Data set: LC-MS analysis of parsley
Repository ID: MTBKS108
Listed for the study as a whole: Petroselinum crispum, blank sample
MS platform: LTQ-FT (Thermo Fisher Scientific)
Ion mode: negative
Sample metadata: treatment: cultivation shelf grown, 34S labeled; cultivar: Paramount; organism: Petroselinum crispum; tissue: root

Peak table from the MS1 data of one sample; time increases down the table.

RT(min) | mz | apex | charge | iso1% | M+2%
11.18 | 1004.612 | 3.8e4 | - | - | -
11.18 | 432.857 | 3.7e4 | - | - | -
11.18 | 426.945 | 3.0e4 | - | - | -
11.18 | 1022.585 | 2.9e4 | - | - | -
11.18 | 720.684 | 2.7e4 | - | - | -
11.18 | 1104.549 | 2.6e4 | - | - | -
11.18 | 804.646 | 2.3e4 | - | - | -
11.18 | 742.693 | 2.3e4 | - | - | -
11.18 | 888.606 | 2.2e4 | - | - | -
11.18 | 450.829 | 2.2e4 | - | - | -
11.18 | 675.708 | 2.2e4 | - | - | -
11.18 | 636.723 | 2.0e4 | - | - | -
11.18 | 827.655 | 2.0e4 | - | - | -
11.18 | 956.595 | 2.0e4 | - | - | -
11.18 | 884.708 | 2.0e4 | - | - | -
11.18 | 1088.575 | 1.8e4 | - | - | -
11.18 | 784.773 | 1.6e4 | - | - | -
11.18 | 754.725 | 1.6e4 | - | - | -
11.18 | 517.223 | 1.4e4 | - | - | -
11.18 | 259.023 | 1.3e4 | - | - | -
11.22 | 382.842 | 5.9e4 | - | - | -
11.22 | 212.920 | 5.0e4 | - | - | -
11.22 | 614.182 | 5.0e4 | - | - | -
11.22 | 518.816 | 3.7e4 | - | - | -
11.22 | 1105.504 | 3.1e4 | - | - | -
11.22 | 709.700 | 2.2e4 | - | - | -
11.22 | 632.823 | 2.0e4 | - | - | -
11.22 | 448.261 | 1.9e4 | - | - | -
11.25 | 959.686 | 7.0e4 | - | - | -
11.25 | 967.435 | 6.2e4 | - | - | -
11.25 | 674.489 | 4.5e4 | - | - | -
11.25 | 552.761 | 4.5e4 | - | - | -
11.25 | 212.921 | 4.2e4 | - | - | -
11.25 | 960.555 | 4.2e4 | - | - | -
11.25 | 846.083 | 3.8e4 | - | - | -
11.25 | 482.104 | 3.5e4 | - | - | -
11.25 | 1343.899 | 3.4e4 | - | - | -
11.25 | 1042.528 | 3.4e4 | - | - | -
11.25 | 520.343 | 3.3e4 | - | - | -
11.25 | 502.514 | 3.2e4 | - | - | -
